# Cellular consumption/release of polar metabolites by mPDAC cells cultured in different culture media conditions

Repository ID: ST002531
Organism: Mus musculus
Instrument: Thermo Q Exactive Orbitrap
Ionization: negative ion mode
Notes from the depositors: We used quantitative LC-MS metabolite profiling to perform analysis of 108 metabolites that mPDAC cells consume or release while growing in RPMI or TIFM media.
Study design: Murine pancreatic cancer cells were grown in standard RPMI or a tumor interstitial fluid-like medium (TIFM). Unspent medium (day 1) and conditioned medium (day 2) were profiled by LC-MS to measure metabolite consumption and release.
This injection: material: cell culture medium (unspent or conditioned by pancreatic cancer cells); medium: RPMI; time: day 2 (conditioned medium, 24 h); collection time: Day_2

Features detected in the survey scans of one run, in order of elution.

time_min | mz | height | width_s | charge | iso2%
9.24 | 135.069 | 2.1e5 | 14 | - | -
9.24 | 260.982 | 2.0e5 | 11 | - | -
9.24 | 396.987 | 1.9e5 | 7 | - | -
9.24 | 282.036 | 1.7e5 | 11 | - | -
9.24 | 159.508 | 1.5e5 | 12 | - | -
9.24 | 169.835 | 1.4e5 | 7 | - | -
9.24 | 325.029 | 1.0e5 | 7 | - | -
9.24 | 423.933 | 8.3e4 | 21 | - | -
9.24 | 335.013 | 7.8e4 | 8 | - | -
9.24 | 294.400 | 6.9e4 | 24 | - | -
9.24 | 264.923 | 6.7e4 | 23 | - | -
9.24 | 216.295 | 6.3e4 | 21 | - | -
9.24 | 184.063 | 6.1e4 | 7 | - | -
9.24 | 211.733 | 5.9e4 | 29 | - | -
9.24 | 115.603 | 5.7e4 | 17 | - | -
9.24 | 287.175 | 5.6e4 | 24 | - | -
9.24 | 89.206 | 4.9e4 | 23 | - | -
9.24 | 898.729 | 4.8e4 | 12 | - | -
9.24 | 81.553 | 4.6e4 | 29 | - | -
9.24 | 80.141 | 4.4e4 | 29 | - | -
9.24 | 784.746 | 4.2e4 | 20 | - | -
9.24 | 350.356 | 3.6e4 | 8 | - | -
9.24 | 78.090 | 3.3e4 | 15 | - | -
9.26 | 395.099 | 2.1e5 | 22 | 1 | -
9.26 | 217.023 | 1.4e5 | 14 | - | -
9.26 | 150.891 | 1.4e5 | 27 | - | -
9.26 | 258.984 | 1.2e5 | 25 | - | -
9.26 | 252.103 | 1.2e5 | 5 | - | -
9.26 | 167.838 | 1.1e5 | 9 | - | -
9.26 | 201.804 | 9.6e4 | 20 | - | -
9.26 | 222.048 | 8.9e4 | 25 | - | -
9.26 | 129.057 | 5.1e4 | 13 | - | -
9.26 | 115.955 | 4.7e4 | 12 | - | -
9.26 | 376.968 | 4.6e4 | 6 | - | -
9.26 | 184.706 | 3.1e4 | 15 | - | -
9.28 | 172.832 | 9.7e4 | 7 | - | -
9.28 | 166.027 | 7.8e4 | 37 | - | -
9.28 | 823.959 | 6.2e4 | 8 | - | -
9.28 | 463.803 | 5.5e4 | 8 | - | -
9.28 | 85.185 | 5.3e4 | 7 | - | -
